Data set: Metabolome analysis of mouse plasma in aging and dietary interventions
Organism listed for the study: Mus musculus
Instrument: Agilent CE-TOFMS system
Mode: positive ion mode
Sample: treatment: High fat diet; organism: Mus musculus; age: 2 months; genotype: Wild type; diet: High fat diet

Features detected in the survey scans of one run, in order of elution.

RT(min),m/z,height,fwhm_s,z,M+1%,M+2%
48.37,66.389,6.3e3,6,-,-,-
48.39,425.213,6.6e3,7,-,-,-
48.39,165.059,3.7e3,8,-,-,-
48.42,68.997,5.4e3,67,-,-,-
48.43,135.002,5.3e3,6,-,-,-
48.43,162.990,4.1e3,10,-,-,-
48.44,97.202,2.6e3,7,-,-,-
48.45,67.209,3.3e3,5,-,-,-
48.45,297.245,2.5e3,16,-,-,-
48.46,65.925,1.0e4,9,-,-,-
48.46,83.149,3.1e3,15,-,-,-
48.49,66.606,4.6e3,11,-,-,-
48.51,66.785,3.7e3,7,-,-,-
48.55,66.851,3.7e3,5,-,-,-
48.55,51.106,2.5e3,51,-,-,-
48.56,165.063,3.8e3,18,-,-,-
48.56,67.025,3.3e3,4,-,-,-
48.57,385.291,2.5e3,33,-,-,-
48.59,425.213,6.7e3,60,-,-,-
48.59,116.986,4.9e3,9,-,-,-
48.59,64.019,3.3e3,7,-,-,-
48.59,117.010,3.2e3,9,-,-,-
48.59,67.309,2.6e3,4,-,-,-
48.61,66.974,3.1e3,6,-,-,-
48.61,97.211,2.7e3,9,-,-,-
48.62,66.249,7.7e3,5,-,-,-
48.62,97.171,4.0e3,21,-,-,-
48.63,151.095,3.6e3,7,-,-,-
48.65,162.996,4.0e3,17,-,-,-
48.65,107.069,3.8e3,4,-,-,-
48.66,134.997,5.4e3,20,-,-,-
48.68,68.075,2.8e3,9,-,-,-
48.72,67.243,2.8e3,5,-,-,-
48.73,66.277,7.6e3,7,-,-,-
48.73,68.018,4.0e3,27,-,-,-
48.73,67.219,3.0e3,3,-,-,-
48.74,66.230,8.3e3,6,-,-,-
48.74,165.063,3.8e3,6,-,-,-
48.74,87.079,2.7e3,37,-,-,-
48.75,66.376,6.3e3,7,-,-,-
48.75,162.991,4.6e3,25,-,-,-
48.76,66.667,4.2e3,4,-,-,-
48.76,64.980,3.0e3,13,-,-,-
48.81,66.028,8.7e3,4,-,-,-
48.81,66.681,4.1e3,7,-,-,-
48.82,66.540,5.0e3,4,-,-,-
48.83,135.027,2.7e3,6,-,-,-
48.84,66.512,5.1e3,5,-,-,-
48.84,116.986,5.0e3,15,-,-,-
48.85,66.723,4.1e3,7,-,-,-
48.85,107.072,3.8e3,17,-,-,-
48.86,66.253,7.9e3,6,-,-,-
48.86,117.010,2.8e3,5,-,-,-
48.86,74.136,2.7e3,5,-,-,-
48.88,68.998,5.2e3,13,-,-,-
48.88,51.106,2.6e3,27,-,-,-
48.93,135.002,6.2e3,4,-,-,-
48.93,165.059,3.8e3,15,-,-,-
48.94,93.050,4.8e3,27,1,14,-
48.94,151.095,3.5e3,4,-,-,-
48.95,84.961,3.0e3,54,-,-,-
48.95,297.238,2.9e3,3,-,-,-
48.96,116.997,5.5e3,5,-,-,-
48.98,84.077,2.6e3,85,-,-,-
48.99,66.361,6.3e3,7,-,-,-
48.99,66.427,5.8e3,6,-,-,-
49.03,66.488,5.4e3,6,-,-,-
49.04,116.986,4.4e3,11,-,-,-
49.04,107.069,4.0e3,7,-,-,-
49.04,117.010,3.0e3,5,-,-,-
49.04,64.980,2.7e3,9,-,-,-
49.06,66.662,4.5e3,7,-,-,-
49.09,97.172,7.8e3,40,-,-,-
49.09,83.149,3.2e3,35,-,-,-
49.09,67.219,3.1e3,5,-,-,-
49.11,66.314,6.9e3,9,-,-,-
49.11,162.996,4.4e3,8,-,-,-
49.12,297.239,2.9e3,7,-,-,-
49.13,66.399,5.9e3,5,-,-,-
49.14,67.021,3.3e3,16,-,-,-
49.14,87.079,2.8e3,56,-,-,-
49.16,66.535,5.1e3,6,-,-,-
49.16,66.653,4.2e3,4,-,-,-
49.18,68.022,4.1e3,19,-,-,-
49.18,107.073,3.5e3,9,-,-,-
49.18,68.080,2.8e3,5,-,-,-
49.19,93.050,4.8e3,45,-,-,-
49.21,68.024,3.9e3,5,-,-,-
49.21,67.181,3.3e3,5,-,-,-
49.21,297.245,2.7e3,4,-,-,-
49.24,162.991,4.7e3,16,-,-,-
49.24,84.962,3.2e3,3,-,-,-
49.25,135.002,6.4e3,5,-,-,-
49.25,66.436,5.6e3,5,-,-,-
49.25,165.059,3.8e3,11,-,-,-
49.28,65.982,9.5e3,7,-,-,-
49.28,66.677,4.3e3,5,-,-,-
49.28,385.291,2.7e3,29,-,-,-
49.31,68.072,2.8e3,5,-,-,-
49.32,66.281,7.4e3,7,-,-,-
